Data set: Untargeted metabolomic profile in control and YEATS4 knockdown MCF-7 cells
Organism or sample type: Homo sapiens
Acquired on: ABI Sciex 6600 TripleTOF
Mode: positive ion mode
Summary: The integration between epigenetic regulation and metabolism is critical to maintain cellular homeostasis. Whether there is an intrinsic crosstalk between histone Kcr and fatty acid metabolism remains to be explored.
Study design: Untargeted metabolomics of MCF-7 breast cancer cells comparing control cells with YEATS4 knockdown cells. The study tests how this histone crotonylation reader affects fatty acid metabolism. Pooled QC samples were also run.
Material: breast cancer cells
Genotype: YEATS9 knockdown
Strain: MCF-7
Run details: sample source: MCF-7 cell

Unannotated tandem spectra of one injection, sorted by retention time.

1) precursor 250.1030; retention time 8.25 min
60.0566, 119; 70.0667, 999; 97.0298, 125; 116.0741, 48; 130.0995, 67; 136.0654, 48

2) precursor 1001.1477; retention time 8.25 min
284.9740, 30; 286.9394, 30; 288.9402, 30; 290.1047, 30; 295.0181, 30; 297.7836, 30; 299.0339, 30; 299.2769, 30; 307.0114, 30; 315.2812, 30; 348.6608, 60; 475.0706, 30; 475.1840, 30; 477.2326, 30; 478.3262, 30; 479.7319, 30; 489.1818, 30; 494.8553, 30; 500.0931, 30; 504.9763, 30; 507.0597, 30; 509.9245, 30; 677.3385, 30; 678.1727, 60; 692.8688, 30; 697.9721, 30; 701.3884, 30; 702.0213, 30; 703.4109, 30; 706.4818, 30; 708.8783, 30; 713.5294, 30; 721.0535, 30; 856.7142, 30; 864.2254, 60; 1001.1420, 999

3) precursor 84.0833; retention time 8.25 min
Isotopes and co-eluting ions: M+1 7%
41.0370, 488; 42.0360, 325; 43.0194, 488; 46.9269, 139; 47.9500, 139; 54.0349, 139; 55.0562, 325; 56.0524, 999; 57.0564, 139; 64.0189, 139; 65.0451, 139; 67.0599, 163; 68.0463, 163; 69.0586, 325; 72.0987, 139; 72.9700, 139; 75.9384, 139; 78.0160, 139; 82.0694, 163; 84.0869, 488

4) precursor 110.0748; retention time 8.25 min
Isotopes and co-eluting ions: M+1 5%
41.0505, 45; 41.9113, 45; 44.9081, 45; 46.0110, 45; 49.0579, 53; 50.9801, 45; 54.0349, 53; 55.0437, 45; 56.0503, 999; 60.9420, 45; 62.0917, 45; 65.0383, 45; 66.0361, 465; 67.0161, 45; 69.0446, 53; 71.0844, 45; 72.0557, 45; 73.9312, 45; 75.9029, 45; 78.0818, 45; 80.0676, 45; 81.0464, 265; 82.0554, 212; 83.0616, 534; 84.0856, 45; 85.9111, 53; 89.0314, 53; 90.9230, 45; 93.0472, 743; 93.8855, 45; 95.0712, 53; 96.0990, 45; 98.0806, 45; 99.9250, 45; 103.9775, 45; 110.0716, 106

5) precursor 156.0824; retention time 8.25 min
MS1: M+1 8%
56.0503, 91; 81.0464, 70; 82.0541, 149; 83.0629, 579; 84.0830, 61; 93.0459, 292; 95.0617, 70; 110.0746, 999

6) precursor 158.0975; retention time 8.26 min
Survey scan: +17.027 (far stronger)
41.0388, 64; 56.0503, 96; 70.0714, 128; 72.0843, 96; 81.0477, 64; 82.0528, 203; 83.0629, 712; 84.0817, 128; 93.0472, 236; 95.0644, 128; 110.0746, 999; 112.0905, 64

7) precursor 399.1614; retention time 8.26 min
97.0326, 304; 102.0576, 362; 136.0654, 714; 250.1027, 999; 298.1135, 83

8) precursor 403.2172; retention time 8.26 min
56.0482, 104; 70.0690, 104; 72.0879, 104; 97.0284, 156; 102.0561, 104; 136.0654, 372; 139.0107, 52; 142.9553, 52; 152.0430, 52; 156.1655, 52; 165.0575, 52; 176.0033, 52; 184.0717, 52; 186.0907, 52; 187.1120, 208; 197.1433, 52; 201.1056, 52; 204.0620, 52; 204.8296, 52; 206.0644, 104; 213.1120, 52; 217.1542, 52; 220.1862, 52; 250.1049, 662; 258.1882, 999; 288.1619, 104; 290.1646, 104; 298.1135, 104; 305.0324, 156; 323.0341, 104; 332.1349, 260; 349.1885, 156; 357.2336, 208; 359.2259, 156; 385.1967, 156; 403.2183, 302

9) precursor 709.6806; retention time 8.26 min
60.0446, 207; 70.0667, 66; 84.0817, 75; 86.0988, 127; 101.0732, 49; 102.0561, 167; 106.0528, 999; 129.1028, 120; 217.0879, 154; 514.2784, 55; 619.3185, 44; 635.1463, 69; 635.3517, 161; 638.7534, 65; 643.3400, 63; 655.5743, 506; 655.7723, 824; 655.9774, 562; 656.1790, 89; 657.7604, 79; 657.9766, 59; 658.1641, 135; 661.1781, 147; 661.3768, 405; 661.5756, 246; 661.7745, 122; 694.9568, 65; 707.2441, 283; 707.3861, 345; 707.5319, 298; 707.6777, 67

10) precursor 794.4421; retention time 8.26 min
106.0586, 48; 187.0813, 48; 229.1043, 24; 229.7386, 24; 230.0796, 24; 368.2099, 48; 572.1792, 48; 603.7905, 48; 635.1605, 48; 635.3411, 72; 638.3628, 48; 655.5779, 72; 655.7759, 96; 655.9738, 96; 656.1754, 48; 658.3660, 48; 661.5793, 48; 661.7853, 72; 700.8191, 48; 707.3936, 48; 707.5468, 48; 709.8103, 48; 709.9563, 72; 710.1061, 48; 713.9086, 48; 730.4162, 48; 748.3960, 48; 767.7583, 48; 769.6832, 48; 773.9154, 72; 774.1696, 48; 778.4181, 48; 778.9200, 72; 786.1025, 72; 791.6049, 48; 794.4504, 999

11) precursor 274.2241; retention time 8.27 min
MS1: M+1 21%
46.9673, 500; 60.0566, 500; 74.0593, 500; 77.0508, 500; 84.0456, 999; 97.0201, 500; 102.0505, 500; 106.0456, 500; 112.1173, 999; 115.0951, 500; 123.8683, 500; 131.1468, 500; 134.0224, 500; 137.9588, 500; 142.1784, 500; 144.1087, 500; 159.0874, 500; 165.9651, 500; 187.9338, 428; 188.8694, 428; 189.8479, 428; 191.1397, 428; 191.9021, 428; 192.0852, 428; 196.1127, 500; 199.0799, 428; 200.7689, 428; 201.1734, 428; 202.2012, 428; 202.9693, 428; 203.0875, 428; 220.9230, 500; 232.7498, 500; 240.2993, 500; 257.2091, 500; 270.1636, 500

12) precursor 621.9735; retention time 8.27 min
56.0513, 327; 60.0490, 327; 70.0667, 999; 84.0856, 653; 86.0975, 327; 88.0410, 490; 101.0746, 490; 102.0604, 490; 106.0528, 816; 129.1076, 653; 130.1124, 327; 184.9498, 163; 188.0899, 163; 195.0886, 163; 208.1192, 163; 212.1120, 163; 213.0935, 163; 214.0917, 163; 214.8821, 163; 215.9464, 163; 216.1447, 163; 217.0879, 490; 226.1232, 327; 227.0773, 163; 230.1265, 163; 240.1141, 163; 244.1444, 327; 257.1843, 163; 258.1588, 163; 274.1328, 163; 279.8444, 163; 280.1078, 163; 297.1341, 163; 377.2804, 327; 508.0254, 327; 525.2778, 327

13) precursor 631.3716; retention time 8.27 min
63.0588, 333; 70.0690, 999; 86.0975, 333; 104.0334, 333; 109.0639, 333; 130.0595, 333; 147.1103, 333; 159.1015, 333; 169.1413, 666; 190.0668, 333; 217.0941, 666; 223.1218, 333; 277.2011, 333; 367.1024, 333; 427.0104, 333; 434.2575, 333; 436.2425, 333; 453.2749, 285; 458.2403, 333; 458.9536, 285; 459.3752, 285; 462.2714, 285; 464.6676, 285; 465.3586, 285; 465.6951, 285; 466.2594, 285; 467.1520, 285; 485.9359, 333; 548.7577, 333; 553.2905, 333; 555.1631, 333; 571.3055, 333; 578.0875, 333; 579.2944, 333; 614.2786, 333; 628.7483, 333

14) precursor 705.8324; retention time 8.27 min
45.9100, 666; 84.0856, 333; 86.1014, 999; 86.8765, 333; 100.0304, 333; 102.0562, 333; 114.0616, 333; 130.1028, 333; 185.0722, 333; 227.1176, 333; 240.1424, 333; 244.1247, 333; 280.2160, 333; 304.7576, 333; 327.2102, 333; 397.1738, 333; 412.4164, 333; 425.4523, 333; 431.5177, 333; 437.5350, 333; 438.2025, 333; 447.1500, 333; 495.9783, 333; 501.1403, 333; 524.0513, 333; 559.7986, 333; 569.2952, 333; 569.9963, 333; 574.3294, 333; 588.2723, 333; 604.1464, 333; 607.9659, 333; 613.5160, 333; 631.2704, 333; 631.6130, 666; 686.0385, 666

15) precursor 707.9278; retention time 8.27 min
84.0418, 500; 120.9313, 500; 126.8864, 500; 149.0170, 500; 175.7983, 500; 213.0587, 500; 226.7492, 999; 241.0667, 500; 259.9889, 500; 313.8679, 500; 354.3998, 500; 371.1499, 500; 416.7200, 500; 418.2936, 500; 432.2099, 500; 440.9398, 500; 482.5434, 500; 483.2321, 500; 513.0840, 500; 521.0925, 500; 542.3174, 500; 545.4245, 500; 561.9287, 500; 569.3287, 500; 579.7748, 500; 586.0520, 500; 597.7487, 500; 608.0249, 500; 620.3333, 999; 629.4709, 500; 638.9560, 500; 642.2961, 500; 651.3389, 500; 657.2127, 999; 706.1122, 999; 706.2466, 999

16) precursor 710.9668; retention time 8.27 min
70.0678, 400; 84.0882, 400; 86.0962, 400; 88.0423, 400; 102.0562, 599; 106.0557, 999; 129.1060, 799; 195.1220, 200; 211.1511, 200; 216.1385, 200; 217.0879, 200; 226.1296, 200; 227.7492, 200; 240.1403, 400; 257.1437, 200; 262.9134, 200; 303.6717, 200; 304.0097, 200; 344.1202, 200; 346.8499, 200; 354.2067, 200; 361.3013, 200; 363.1924, 200; 369.1868, 200; 401.2706, 200; 428.1844, 200; 442.2097, 200; 458.1771, 200; 458.2854, 400; 459.2185, 200; 459.7035, 200; 476.4287, 200; 514.2944, 400; 700.4137, 400; 705.9814, 400; 706.2653, 400

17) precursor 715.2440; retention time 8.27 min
84.0830, 999; 104.1094, 999; 129.1012, 999; 184.0755, 999; 199.0957, 500; 204.0941, 999; 240.1011, 500; 292.0061, 500; 301.1569, 500; 314.1518, 500; 317.0154, 500; 318.0472, 500; 346.1096, 500; 360.2655, 500; 372.7680, 500; 383.2272, 500; 384.4359, 500; 486.5403, 500; 511.8051, 500; 528.2356, 500; 544.6075, 500; 546.5377, 500; 553.2871, 500; 568.9667, 999; 599.1686, 999; 618.2278, 500; 631.3446, 500; 636.3618, 500; 636.6277, 500; 637.1526, 500; 639.2900, 500; 648.2973, 500; 655.7759, 500; 655.9847, 500; 656.1575, 500; 705.9777, 999

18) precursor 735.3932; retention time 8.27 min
70.0667, 999; 106.0484, 999; 149.0428, 500; 153.1089, 500; 174.0566, 500; 177.0415, 500; 184.0774, 500; 186.1118, 500; 209.7952, 500; 218.1702, 500; 223.9202, 500; 227.1049, 500; 241.3003, 500; 241.7240, 500; 254.8816, 500; 325.2075, 500; 385.9778, 500; 399.9542, 500; 407.1930, 500; 422.1888, 500; 469.7131, 500; 490.3264, 500; 513.7782, 500; 515.3722, 500; 523.5464, 500; 527.2477, 500; 544.3256, 500; 547.6981, 500; 556.7669, 500; 563.2688, 500; 637.1455, 999; 661.5251, 500; 667.6734, 500; 668.2618, 500; 675.4197, 500; 696.2765, 500

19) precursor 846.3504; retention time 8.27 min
45.9815, 500; 64.0110, 500; 86.0988, 999; 97.9317, 500; 135.1277, 500; 136.8880, 500; 147.1120, 500; 163.9886, 500; 187.0774, 500; 206.0483, 500; 311.6906, 500; 316.1627, 500; 325.1416, 500; 331.0244, 500; 343.1458, 500; 357.0106, 500; 358.4034, 500; 374.2211, 500; 376.1483, 500; 441.1907, 500; 474.8043, 500; 476.2814, 500; 487.1666, 999; 509.2933, 500; 526.2800, 500; 634.6577, 500; 647.4316, 500; 648.2973, 500; 654.5996, 500; 655.9883, 500; 673.0660, 500; 705.9442, 500; 707.5208, 500; 715.3852, 999; 715.5431, 500; 735.3508, 500

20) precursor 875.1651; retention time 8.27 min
93.9101, 500; 108.0229, 500; 115.0906, 500; 120.0889, 999; 147.1137, 999; 214.1740, 500; 246.9456, 500; 255.1015, 500; 263.9924, 500; 284.0377, 999; 312.1995, 500; 346.1018, 500; 349.6930, 500; 423.1884, 500; 424.1778, 500; 477.5213, 500; 508.2852, 500; 527.0831, 500; 529.3182, 500; 540.5777, 500; 618.6647, 500; 627.5930, 500; 673.9814, 500; 679.1467, 500; 700.6183, 500; 704.5744, 500; 706.0524, 500; 715.1672, 500; 715.4980, 500; 784.4643, 500; 791.4350, 500; 796.2460, 999; 822.0541, 500; 823.9288, 500; 839.0118, 500; 846.3062, 500

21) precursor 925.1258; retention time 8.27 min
59.0761, 333; 71.1045, 333; 120.9282, 333; 147.1154, 333; 196.1264, 333; 204.0941, 333; 214.1041, 333; 236.8868, 333; 285.1069, 333; 326.1332, 333; 331.0704, 333; 339.1355, 333; 340.2985, 333; 348.0812, 333; 376.4482, 333; 405.6517, 333; 421.6547, 333; 430.2662, 666; 443.3216, 333; 445.7603, 333; 507.2275, 333; 531.0818, 333; 538.0353, 333; 540.3425, 333; 550.8865, 333; 553.1417, 333; 592.3937, 333; 633.2741, 333; 635.1464, 333; 661.4312, 333; 672.6541, 333; 706.9564, 333; 708.0853, 333; 729.0230, 333; 875.1545, 666; 875.4996, 999

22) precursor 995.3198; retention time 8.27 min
129.1060, 999; 157.0748, 500; 277.8567, 500; 278.2527, 500; 374.7895, 500; 421.1556, 500; 423.0988, 500; 494.6678, 500; 497.0995, 500; 528.5199, 500; 598.6080, 500; 644.3743, 500; 679.9783, 500; 715.3965, 500; 760.3969, 500; 767.1355, 500; 782.5367, 500; 793.1954, 500; 799.8787, 500; 805.2217, 500; 827.9112, 500; 837.5226, 500; 846.2898, 500; 869.0288, 500; 901.3910, 500; 906.6306, 500; 913.7537, 999; 914.8458, 500; 918.6712, 500; 924.6358, 500; 924.8751, 999; 925.1188, 500; 925.4736, 500; 925.7087, 500; 929.4968, 500; 936.4939, 500

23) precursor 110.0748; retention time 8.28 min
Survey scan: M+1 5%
42.0369, 44; 54.0359, 85; 56.0503, 999; 66.0349, 362; 69.0469, 54; 81.0464, 264; 82.0567, 359; 83.0616, 834; 93.0472, 502; 110.0731, 188

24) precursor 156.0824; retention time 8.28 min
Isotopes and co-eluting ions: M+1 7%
56.0503, 100; 68.0509, 44; 81.0464, 95; 82.0541, 161; 83.0629, 614; 93.0472, 358; 95.0617, 89; 110.0746, 999

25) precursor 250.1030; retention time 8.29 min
70.0668, 500; 77.9120, 500; 81.9359, 500; 87.0943, 500; 97.0300, 999; 101.0480, 500; 105.0366, 500; 116.0517, 500; 117.9152, 500; 136.0624, 999; 142.0598, 500; 144.0415, 500; 159.1285, 428; 164.8810, 428; 166.1067, 428; 167.9029, 428; 168.0104, 428; 168.9224, 428; 171.0773, 428; 171.9147, 428; 172.0640, 428; 174.0051, 428; 174.1423, 428; 178.1487, 428; 179.8560, 428; 181.2269, 428; 181.9769, 428; 182.0888, 428; 183.1618, 428; 184.8184, 428; 184.9808, 428; 186.1199, 500; 188.2021, 428; 190.1273, 428; 194.1264, 428; 243.8947, 500

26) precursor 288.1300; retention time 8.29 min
69.0401, 126; 80.0489, 126; 81.0365, 126; 83.0605, 126; 95.0646, 253; 109.0363, 126; 110.0763, 999; 123.0550, 126; 136.0657, 253; 156.0833, 505; 157.0223, 126; 158.0807, 126; 168.9754, 126; 169.1307, 126; 178.9318, 108; 180.0954, 126; 181.2099, 108; 182.1172, 108; 183.8319, 108; 186.1141, 126; 189.8929, 108; 190.1059, 126; 191.8831, 108; 194.0677, 108; 199.2509, 108; 199.9438, 108; 200.9347, 108; 204.0363, 108; 208.1095, 126; 208.8116, 108; 209.2261, 108; 210.0563, 108; 210.2050, 108; 211.0065, 108; 212.0960, 108; 242.2601, 126

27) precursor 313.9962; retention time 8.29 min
91.0425, 500; 99.0505, 500; 105.9083, 500; 110.0748, 500; 114.0558, 500; 123.0503, 500; 124.0845, 500; 129.0967, 500; 136.0624, 500; 137.0445, 500; 146.0591, 500; 158.0507, 500; 159.0859, 500; 159.1888, 500; 164.9550, 500; 167.0554, 500; 213.0735, 999; 214.0860, 428; 214.9608, 428; 215.1010, 428; 216.9890, 428; 217.7826, 428; 218.0814, 428; 218.9269, 500; 220.2430, 500; 221.2641, 428; 227.9597, 428; 229.2431, 428; 231.0745, 428; 240.1146, 500; 242.9299, 500; 248.1291, 500; 250.1188, 500; 260.8194, 500; 260.9397, 500; 269.1672, 500

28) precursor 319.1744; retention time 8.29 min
48.0251, 999; 69.0775, 999; 74.0679, 999; 104.0523, 999; 112.0862, 999; 128.9259, 999; 129.1462, 999; 130.0918, 999; 139.0507, 999; 141.0265, 999; 144.9250, 999; 157.0487, 999; 168.0705, 999; 184.0797, 999; 203.2121, 856; 204.1468, 999; 204.8421, 856; 205.0453, 856; 206.0306, 856; 210.1622, 856; 214.8887, 999; 216.0398, 856; 218.0357, 856; 219.1037, 856; 219.2347, 856; 225.9526, 999; 226.1660, 856; 226.9211, 856; 228.1401, 856; 229.1367, 856; 232.1568, 856; 241.0367, 999; 244.0000, 999; 260.1820, 999; 273.2220, 999; 301.1551, 999

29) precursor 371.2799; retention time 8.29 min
71.0893, 666; 85.0888, 333; 97.0328, 333; 101.0635, 666; 111.0471, 999; 122.1291, 333; 129.0600, 999; 134.0373, 333; 136.0674, 333; 139.0342, 333; 184.0759, 666; 193.2482, 333; 197.1674, 666; 218.9747, 333; 265.0718, 333; 267.0042, 285; 268.7293, 285; 268.8929, 333; 269.1741, 285; 270.1018, 285; 272.0315, 285; 272.1845, 285; 273.0617, 285; 275.2257, 285; 275.7832, 333; 279.8944, 285; 281.7832, 285; 286.8877, 285; 288.9289, 333; 295.8183, 333; 305.7969, 333; 311.7732, 333; 315.2644, 333; 360.6799, 333; 366.7694, 333; 371.2806, 999

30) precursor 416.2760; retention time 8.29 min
46.0683, 999; 57.0724, 333; 59.0513, 666; 71.0916, 333; 85.1069, 333; 97.1242, 333; 99.0925, 333; 103.0811, 333; 124.9517, 333; 129.0584, 999; 136.0674, 333; 139.0275, 333; 147.1191, 333; 156.0798, 333; 158.0931, 333; 175.1266, 333; 255.2614, 333; 276.8789, 285; 277.0052, 333; 278.0540, 285; 280.3154, 285; 280.7721, 285; 287.1853, 333; 296.0455, 333; 300.9015, 333; 319.1340, 285; 320.8939, 333; 323.1459, 285; 325.2943, 285; 326.0958, 285; 327.0152, 285; 327.3914, 285; 332.1024, 333; 371.2887, 333; 414.1229, 333; 416.2792, 999

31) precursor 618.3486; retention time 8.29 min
70.0656, 500; 84.0793, 250; 86.0977, 999; 104.0566, 250; 114.0544, 250; 129.1095, 500; 152.1925, 250; 190.2339, 250; 208.8278, 250; 234.8433, 250; 242.2382, 250; 246.1517, 250; 252.2370, 250; 255.1918, 250; 290.8575, 250; 298.8912, 250; 303.9834, 250; 360.6906, 250; 406.7657, 250; 412.2403, 250; 416.2878, 250; 420.9142, 214; 422.7674, 214; 448.1559, 250; 472.6580, 214; 474.9921, 214; 476.3622, 214; 480.2965, 214; 480.5799, 250; 489.1021, 250; 569.3031, 250; 569.5781, 250; 570.2559, 250; 594.3223, 250; 598.8362, 250; 615.6600, 250

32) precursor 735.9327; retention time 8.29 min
70.0680, 999; 73.0458, 500; 80.0615, 500; 106.0574, 500; 116.0911, 500; 169.1417, 500; 185.1013, 999; 187.0778, 500; 217.0967, 500; 273.0477, 500; 295.2433, 999; 330.1716, 500; 390.0369, 500; 436.2639, 500; 452.2710, 999; 456.1078, 500; 471.3939, 500; 487.1707, 500; 532.5738, 500; 553.0569, 500; 557.2258, 500; 564.3578, 500; 593.6682, 500; 605.3538, 500; 607.9291, 500; 610.1349, 500; 610.3745, 999; 610.8538, 500; 627.9711, 500; 637.1504, 500; 662.7271, 500; 666.3464, 500; 671.7737, 500; 678.5695, 500; 679.8331, 500; 684.3845, 500

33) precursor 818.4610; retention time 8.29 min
70.0680, 999; 75.9827, 999; 226.1237, 999; 293.7119, 500; 296.1713, 500; 298.1457, 500; 379.7091, 500; 404.8802, 500; 407.2903, 500; 408.1161, 500; 414.2287, 500; 417.2231, 500; 418.7977, 500; 419.1141, 500; 429.0902, 500; 434.3082, 500; 441.3275, 500; 444.1426, 500; 448.8881, 500; 451.3241, 999; 460.1174, 500; 460.8804, 500; 466.0359, 500; 467.5176, 500; 471.9280, 500; 475.3474, 500; 490.2963, 500; 491.3393, 500; 498.1288, 500; 503.1254, 500; 505.8874, 500; 507.2760, 500; 551.5443, 999; 781.0569, 999; 813.1669, 999; 815.7258, 999

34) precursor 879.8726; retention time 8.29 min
169.9524, 500; 182.1684, 500; 184.0740, 500; 184.8967, 500; 201.0741, 500; 202.8557, 500; 203.0919, 500; 206.0588, 500; 230.8097, 500; 238.9292, 500; 245.0329, 500; 254.1266, 500; 255.0998, 500; 443.9264, 500; 450.8495, 500; 453.7906, 500; 457.7269, 500; 458.7077, 500; 473.9910, 500; 478.8961, 500; 479.0868, 500; 485.2247, 500; 491.7880, 500; 588.7543, 500; 590.6211, 500; 598.9635, 500; 606.3708, 500; 768.0482, 500; 769.0612, 500; 769.2560, 500; 772.8971, 500; 781.9449, 500; 785.4070, 500; 793.1258, 500; 798.4104, 500; 818.4534, 999

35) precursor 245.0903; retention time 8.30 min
56.9653, 123; 70.0656, 311; 74.9328, 123; 80.0489, 188; 81.9983, 123; 84.0845, 311; 86.0625, 123; 87.0510, 123; 97.0037, 123; 98.0975, 123; 101.1088, 123; 102.0109, 247; 102.9685, 247; 108.0144, 123; 109.0157, 123; 111.0279, 247; 112.0565, 123; 114.0453, 123; 124.0109, 123; 127.0070, 65; 128.0529, 65; 128.9498, 65; 129.1063, 65; 130.0886, 65; 130.9846, 65; 131.1712, 65; 132.0645, 65; 133.0207, 65; 137.0429, 123; 139.0590, 435; 142.0363, 999; 149.8609, 123; 154.0986, 123; 155.0544, 123; 167.0499, 123; 185.0668, 311

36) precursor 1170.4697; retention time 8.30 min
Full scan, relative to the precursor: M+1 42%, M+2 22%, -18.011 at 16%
325.1220, 624; 487.1801, 944; 505.1985, 72; 649.2437, 892; 667.2609, 98; 811.3085, 999; 829.3207, 235; 973.3696, 732; 991.3897, 174; 1135.4355, 248; 1153.4399, 348; 1170.4607, 130

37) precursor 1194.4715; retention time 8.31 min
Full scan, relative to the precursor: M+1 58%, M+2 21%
114.0378, 90; 163.0616, 90; 184.0835, 90; 193.9933, 90; 204.0966, 444; 222.1095, 457; 325.1195, 303; 366.1533, 179; 368.3806, 90; 384.1639, 393; 464.3687, 90; 487.1832, 465; 500.5532, 137; 528.2141, 137; 546.2399, 295; 603.0980, 90; 611.9797, 90; 629.2501, 90; 649.2437, 269; 667.2609, 90; 690.2759, 137; 708.2925, 295; 724.7278, 90; 811.2964, 337; 829.3289, 90; 844.0608, 90; 852.3532, 137; 854.3115, 90; 870.3776, 137; 973.3477, 226; 1014.4124, 303; 1032.3959, 589; 1135.4119, 179; 1153.4542, 137; 1176.4640, 465; 1194.4594, 999

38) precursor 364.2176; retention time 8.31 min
83.0668, 132; 84.0844, 263; 85.0822, 132; 95.9173, 132; 97.0327, 132; 104.9860, 132; 129.1061, 132; 130.0580, 132; 134.9596, 132; 152.0605, 999; 181.0867, 263; 184.0719, 132; 206.0585, 132; 227.0966, 132; 228.0506, 113; 228.1780, 113; 228.8620, 113; 229.0556, 113; 229.7431, 113; 229.8539, 113; 232.9859, 132; 242.0695, 113; 243.8417, 113; 244.9490, 132; 246.0125, 113; 247.1048, 113; 248.1930, 113; 251.2043, 132; 271.1210, 132; 281.9268, 132; 286.9325, 132; 293.1217, 132; 318.2505, 132; 329.1224, 132; 336.8621, 132; 345.0257, 132

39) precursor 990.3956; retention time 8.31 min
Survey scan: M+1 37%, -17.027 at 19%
66.0087, 172; 133.1502, 172; 147.0797, 172; 152.0588, 344; 158.0575, 172; 163.0685, 172; 182.9581, 344; 183.9441, 172; 201.2014, 172; 207.8802, 172; 210.2557, 172; 230.2226, 172; 255.8520, 172; 263.2145, 172; 291.3439, 172; 307.6868, 172; 325.1241, 999; 393.8398, 172; 397.3365, 172; 406.8191, 172; 434.0178, 172; 439.1389, 172; 457.1763, 172; 464.4710, 172; 487.1887, 688; 597.9382, 172; 614.6797, 172; 624.7976, 172; 635.2567, 172; 637.1638, 172; 649.2464, 516; 656.5001, 172; 702.4130, 172; 747.9854, 172; 806.0360, 344; 973.3771, 344

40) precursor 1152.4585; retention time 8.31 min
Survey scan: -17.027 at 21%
63.0120, 287; 90.0368, 287; 238.2712, 287; 297.1827, 287; 325.1216, 719; 327.1545, 287; 395.2830, 287; 445.9832, 287; 477.2177, 144; 479.5015, 144; 487.1887, 897; 488.0452, 144; 494.1526, 144; 505.1821, 144; 526.7383, 144; 527.2319, 144; 527.8937, 144; 532.7353, 144; 547.1034, 287; 555.7200, 144; 562.6523, 144; 587.7377, 144; 588.4774, 144; 599.2035, 144; 605.8475, 287; 610.7348, 144; 611.8085, 144; 612.5491, 144; 613.1998, 144; 615.5755, 287; 649.2464, 999; 811.3114, 575; 973.3859, 575; 1012.5544, 287; 1135.4387, 719; 1144.1404, 287
